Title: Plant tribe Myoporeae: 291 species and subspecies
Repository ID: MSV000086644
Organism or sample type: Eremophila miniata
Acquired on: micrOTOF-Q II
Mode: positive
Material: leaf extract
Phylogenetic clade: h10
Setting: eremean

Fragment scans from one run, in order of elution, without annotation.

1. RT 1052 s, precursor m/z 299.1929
x 81.0704, h 130
x 105.0720, h 239
x 107.0845, h 97
x 119.0843, h 999
x 145.1024, h 149
x 147.1205, h 86
x 157.0997, h 337
x 158.1042, h 101
x 159.1153, h 386
x 169.0987, h 115

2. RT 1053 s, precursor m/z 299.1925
x 81.0681, h 88
x 105.0700, h 324
x 107.0866, h 93
x 119.0854, h 999
x 120.0894, h 88
x 131.0848, h 89
x 143.0856, h 95
x 145.1001, h 220
x 157.1020, h 207
x 159.1174, h 211

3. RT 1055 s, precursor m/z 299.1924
x 91.0528, h 130
x 105.0693, h 276
x 107.0858, h 113
x 119.0851, h 999
x 121.1004, h 92
x 143.0844, h 90
x 145.1003, h 180
x 157.0998, h 315
x 159.1153, h 342
x 197.1280, h 113

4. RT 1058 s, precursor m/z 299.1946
x 81.0695, h 118
x 91.0541, h 166
x 105.0682, h 290
x 107.0855, h 114
x 119.0845, h 999
x 143.0857, h 135
x 145.1002, h 165
x 157.0997, h 296
x 159.1167, h 256
x 197.1328, h 115

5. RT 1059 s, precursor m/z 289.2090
x 91.0536, h 186
x 105.0676, h 179
x 117.0689, h 245
x 119.0821, h 197
x 131.0865, h 350
x 145.1008, h 999
x 146.1041, h 172
x 159.1176, h 543
x 173.1324, h 219
x 201.1639, h 579

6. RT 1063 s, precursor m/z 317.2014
x 79.0541, h 195
x 81.0695, h 439
x 93.0702, h 209
x 105.0697, h 389
x 107.0820, h 204
x 109.1004, h 691
x 119.0845, h 365
x 121.1015, h 999
x 123.1168, h 286
x 135.0813, h 180

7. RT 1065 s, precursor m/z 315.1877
x 67.0541, h 239
x 81.0695, h 240
x 93.0687, h 150
x 105.0703, h 134
x 109.1013, h 999
x 110.1042, h 110
x 119.0839, h 113
x 121.1017, h 378
x 159.1172, h 116
x 207.1008, h 178

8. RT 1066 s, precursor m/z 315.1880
x 67.0541, h 225
x 81.0697, h 240
x 105.0706, h 100
x 109.1011, h 999
x 110.1022, h 80
x 121.1010, h 277
x 123.1181, h 85
x 135.0805, h 79
x 159.1164, h 80
x 207.0998, h 164

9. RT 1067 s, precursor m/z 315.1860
x 67.0538, h 221
x 81.0690, h 266
x 93.0699, h 115
x 105.0683, h 159
x 109.1014, h 999
x 119.0867, h 129
x 121.1015, h 334
x 123.1183, h 168
x 161.1290, h 102
x 207.1011, h 225

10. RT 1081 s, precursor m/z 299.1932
x 91.0533, h 196
x 105.0720, h 313
x 107.0864, h 125
x 119.0852, h 999
x 143.0860, h 134
x 145.1024, h 158
x 155.0835, h 177
x 157.1005, h 612
x 159.1163, h 408
x 169.1001, h 183

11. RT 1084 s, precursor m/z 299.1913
x 95.0850, h 220
x 105.0694, h 417
x 117.0694, h 249
x 119.0857, h 999
x 131.0845, h 288
x 145.1014, h 657
x 157.1024, h 775
x 159.1171, h 403
x 197.1325, h 240
x 201.1623, h 244

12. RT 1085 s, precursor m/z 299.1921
x 95.0840, h 162
x 105.0696, h 321
x 117.0699, h 161
x 119.0848, h 999
x 131.0866, h 190
x 145.1009, h 613
x 155.0875, h 168
x 157.1020, h 404
x 159.1163, h 398
x 201.1625, h 230
